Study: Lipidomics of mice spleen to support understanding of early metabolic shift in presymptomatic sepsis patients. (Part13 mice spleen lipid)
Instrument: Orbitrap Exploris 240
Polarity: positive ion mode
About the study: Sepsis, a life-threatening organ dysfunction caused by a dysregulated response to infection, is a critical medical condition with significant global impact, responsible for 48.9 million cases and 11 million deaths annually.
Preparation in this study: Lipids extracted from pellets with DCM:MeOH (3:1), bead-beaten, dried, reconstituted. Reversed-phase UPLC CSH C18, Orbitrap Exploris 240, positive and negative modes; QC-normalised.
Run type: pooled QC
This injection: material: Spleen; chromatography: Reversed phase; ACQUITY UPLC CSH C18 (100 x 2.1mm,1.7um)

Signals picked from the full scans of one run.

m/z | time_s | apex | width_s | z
954.244 | 412 | 2.5e6 | 13 | 1
940.228 | 413 | 6.1e6 | 14 | -
942.228 | 413 | 4.7e6 | 14 | 1
812.323 | 413 | 2.0e6 | 7 | 1
728.521 | 413 | 8.5e5 | 10 | 1
1164.137 | 414 | 2.3e6 | 7 | 1
1220.200 | 414 | 7.4e5 | 7 | 1
864.271 | 414 | 5.9e5 | 6 | 1
1193.168 | 415 | 5.1e5 | 7 | 1
788.233 | 416 | 1.0e6 | 6 | 1
760.201 | 416 | 5.4e6 | 7 | 1
812.544 | 417 | 5.7e5 | 9 | 1
1014.247 | 418 | 1.2e6 | 14 | -
1016.247 | 418 | 9.4e5 | 13 | 1
1077.286 | 418 | 8.4e5 | 14 | 1
738.647 | 419 | 7.0e6 | 9 | 1
912.215 | 419 | 3.1e6 | 5 | -
1000.268 | 419 | 2.6e6 | 8 | 1
1074.287 | 419 | 1.5e6 | 14 | 1
875.181 | 419 | 8.5e5 | 7 | 1
938.253 | 419 | 8.3e5 | 16 | 1
986.216 | 420 | 5.3e6 | 12 | 1
1043.279 | 420 | 1.8e6 | 11 | 1
1042.278 | 420 | 1.6e6 | 12 | -
966.280 | 420 | 8.6e5 | 7 | 1
1015.248 | 420 | 9.8e5 | 13 | -
874.491 | 422 | 6.5e5 | 9 | 1
858.525 | 422 | 1.0e6 | 8 | 1
729.590 | 423 | 9.3e5 | 9 | 1
580.192 | 423 | 7.0e5 | 7 | 1
792.591 | 424 | 6.5e6 | 9 | 1
686.219 | 424 | 5.7e6 | 9 | 1
858.600 | 424 | 4.9e6 | 8 | 1
898.164 | 424 | 5.7e5 | 7 | 1
804.265 | 424 | 5.6e5 | 10 | -
820.169 | 425 | 6.1e5 | 10 | -
1063.227 | 425 | 5.7e5 | 10 | -
805.266 | 425 | 5.4e5 | 9 | 1
972.180 | 425 | 5.4e5 | 8 | -
1060.233 | 426 | 8.5e5 | 7 | 1
896.165 | 426 | 5.9e5 | 8 | -
748.185 | 426 | 8.9e5 | 10 | -
751.212 | 428 | 6.8e5 | 7 | -
820.279 | 428 | 7.4e5 | 33 | -
745.331 | 429 | 3.8e6 | 7 | -
359.029 | 429 | 3.1e6 | 7 | 1
771.275 | 429 | 2.1e6 | 7 | -
735.563 | 429 | 1.7e6 | 18 | -
759.278 | 429 | 1.3e6 | 7 | -
268.978 | 429 | 1.1e6 | 7 | -
389.397 | 429 | 7.7e5 | 4 | -
373.099 | 429 | 7.6e5 | 8 | -
308.026 | 429 | 7.2e5 | 7 | -
801.324 | 430 | 7.1e6 | 7 | 1
745.190 | 430 | 5.3e6 | 7 | -
355.070 | 430 | 3.8e6 | 7 | 1
299.062 | 430 | 2.2e6 | 7 | -
445.120 | 430 | 2.1e6 | 8 | 1
777.287 | 430 | 1.4e6 | 6 | -
651.146 | 430 | 1.3e6 | 7 | -
840.195 | 430 | 1.1e6 | 9 | -
285.010 | 430 | 9.8e5 | 7 | -
790.300 | 430 | 9.1e5 | 7 | -
225.043 | 430 | 8.7e5 | 7 | -
970.187 | 430 | 7.9e5 | 6 | -
893.259 | 430 | 7.2e5 | 6 | -
795.274 | 430 | 5.5e5 | 8 | -
786.310 | 430 | 7.4e6 | 8 | 1
429.089 | 430 | 4.7e6 | 6 | 1
746.190 | 430 | 4.6e6 | 8 | -
765.192 | 430 | 3.6e6 | 7 | 1
519.138 | 430 | 1.3e6 | 6 | 1
818.278 | 430 | 1.1e6 | 14 | -
372.102 | 430 | 1.0e6 | 9 | -
766.573 | 430 | 8.8e5 | 9 | -
227.451 | 430 | 5.8e5 | 4 | -
227.022 | 430 | 5.2e5 | 8 | -
836.199 | 431 | 4.4e6 | 10 | 1
746.329 | 431 | 2.3e6 | 5 | -
203.086 | 431 | 2.0e6 | 8 | -
785.285 | 431 | 1.7e6 | 7 | -
297.083 | 431 | 1.5e6 | 9 | -
684.204 | 431 | 1.3e6 | 8 | -
817.265 | 431 | 1.2e6 | 6 | -
652.146 | 431 | 1.1e6 | 5 | 1
730.242 | 431 | 1.1e6 | 5 | -
749.216 | 431 | 8.9e5 | 8 | -
750.216 | 431 | 7.4e5 | 7 | -
789.311 | 432 | 1.9e6 | 7 | -
758.277 | 432 | 1.6e6 | 7 | -
864.232 | 432 | 1.6e6 | 6 | 1
818.280 | 432 | 1.4e6 | 8 | 1
770.277 | 432 | 9.6e5 | 7 | -
729.236 | 432 | 8.4e5 | 8 | -
820.171 | 432 | 6.6e5 | 12 | -
341.018 | 432 | 5.3e5 | 6 | -
940.232 | 432 | 9.6e5 | 6 | 1
838.200 | 433 | 3.2e6 | 9 | 1
968.262 | 433 | 2.0e6 | 7 | 1
816.263 | 433 | 1.5e6 | 7 | -
915.198 | 433 | 9.5e5 | 6 | -
910.219 | 433 | 2.3e6 | 7 | 1
671.243 | 434 | 7.6e5 | 12 | -
821.167 | 434 | 6.3e5 | 10 | -
804.265 | 434 | 5.1e5 | 3 | -
909.544 | 435 | 2.7e6 | 7 | 1
754.535 | 435 | 2.5e6 | 18 | 1
906.315 | 435 | 2.2e6 | 18 | 1
925.514 | 435 | 1.3e6 | 7 | 1
832.294 | 435 | 6.6e5 | 5 | -
881.282 | 435 | 6.1e5 | 5 | -
856.247 | 435 | 5.8e5 | 5 | -
672.242 | 435 | 5.4e5 | 6 | -
932.624 | 435 | 5.4e5 | 7 | 1
887.564 | 435 | 7.4e6 | 7 | 1
894.297 | 435 | 7.7e5 | 10 | -
815.211 | 435 | 7.5e5 | 6 | -
816.215 | 435 | 6.4e5 | 7 | -
627.535 | 436 | 4.4e6 | 7 | 1
1000.267 | 436 | 2.7e6 | 8 | 1
742.577 | 436 | 7.9e5 | 7 | 1
855.661 | 436 | 6.9e5 | 9 | -
707.544 | 436 | 5.4e5 | 10 | -
762.531 | 437 | 1.1e6 | 12 | -
794.057 | 437 | 9.9e5 | 5 | -
840.625 | 437 | 5.7e5 | 9 | -
410.762 | 437 | 1.3e6 | 9 | 2
841.623 | 437 | 6.3e5 | 10 | -
820.525 | 438 | 7.3e6 | 9 | 1
858.599 | 438 | 3.7e6 | 8 | 1
801.545 | 438 | 1.3e6 | 6 | 2
786.505 | 438 | 9.9e5 | 9 | 1
1193.327 | 438 | 7.4e5 | 5 | -
866.525 | 439 | 1.4e6 | 9 | 1
1074.291 | 439 | 1.0e6 | 8 | 1
930.610 | 439 | 9.4e5 | 9 | 1
872.538 | 439 | 8.6e5 | 9 | -
1184.331 | 439 | 5.2e5 | 5 | 2
1192.324 | 439 | 5.1e5 | 4 | 2
862.288 | 439 | 3.8e6 | 7 | 1
805.050 | 439 | 1.2e6 | 6 | -
1218.830 | 439 | 1.1e6 | 4 | 2
793.556 | 439 | 8.2e5 | 6 | 1
770.511 | 439 | 7.6e5 | 13 | 1
934.512 | 439 | 5.9e5 | 9 | -
966.529 | 440 | 5.7e5 | 5 | -
938.533 | 440 | 5.6e5 | 8 | -
768.591 | 442 | 2.2e6 | 8 | 1
889.526 | 442 | 5.4e5 | 8 | -
989.219 | 442 | 5.1e5 | 10 | -
748.527 | 443 | 4.1e6 | 8 | 1
985.238 | 444 | 6.7e5 | 8 | -
722.513 | 445 | 8.3e5 | 10 | -
984.237 | 446 | 6.0e5 | 10 | -
1064.219 | 447 | 6.7e5 | 14 | 1
586.438 | 447 | 5.9e5 | 5 | 1
836.607 | 447 | 9.0e5 | 13 | -
815.214 | 447 | 7.9e5 | 8 | -
766.561 | 448 | 1.5e6 | 8 | 1
659.528 | 448 | 7.8e5 | 6 | 1
577.519 | 448 | 7.0e5 | 8 | -
822.266 | 448 | 5.2e5 | 5 | -
754.575 | 449 | 8.7e5 | 7 | 1
747.186 | 449 | 5.3e5 | 5 | -
819.265 | 450 | 5.4e6 | 7 | 1
355.070 | 450 | 1.3e6 | 8 | 1
224.128 | 450 | 1.1e6 | 83 | -
690.216 | 450 | 8.7e5 | 9 | -
892.538 | 450 | 6.0e5 | 12 | -
842.153 | 450 | 5.4e5 | 7 | -
202.078 | 450 | 7.3e6 | 14 | 1
879.243 | 450 | 4.5e6 | 7 | -
788.233 | 450 | 4.1e6 | 7 | -
866.237 | 450 | 3.8e6 | 5 | 1
864.230 | 450 | 3.6e6 | 7 | -
789.234 | 450 | 3.4e6 | 5 | 1
865.231 | 450 | 3.3e6 | 6 | -
536.504 | 450 | 1.5e6 | 7 | -
892.258 | 450 | 1.2e6 | 7 | -
803.162 | 450 | 1.1e6 | 9 | -
973.165 | 450 | 1.0e6 | 7 | 1
728.143 | 450 | 6.6e5 | 7 | -
227.449 | 450 | 5.9e5 | 12 | -
861.234 | 450 | 5.6e5 | 5 | -
878.242 | 451 | 4.0e6 | 7 | -
893.256 | 451 | 1.5e6 | 8 | -
846.540 | 451 | 8.5e5 | 9 | -
727.144 | 451 | 8.4e5 | 6 | -
714.248 | 451 | 5.4e5 | 5 | 1
912.199 | 452 | 2.0e6 | 9 | 1
877.157 | 452 | 2.0e6 | 8 | 1
861.183 | 452 | 1.9e6 | 8 | 1
835.218 | 452 | 1.7e6 | 6 | -
822.178 | 452 | 1.4e6 | 6 | 1
880.591 | 452 | 1.2e6 | 7 | 1
1062.228 | 452 | 1.2e6 | 16 | 1
972.168 | 452 | 7.5e5 | 10 | -
774.545 | 452 | 5.5e5 | 5 | -
830.567 | 452 | 3.1e6 | 14 | 1
834.219 | 452 | 1.7e6 | 6 | -
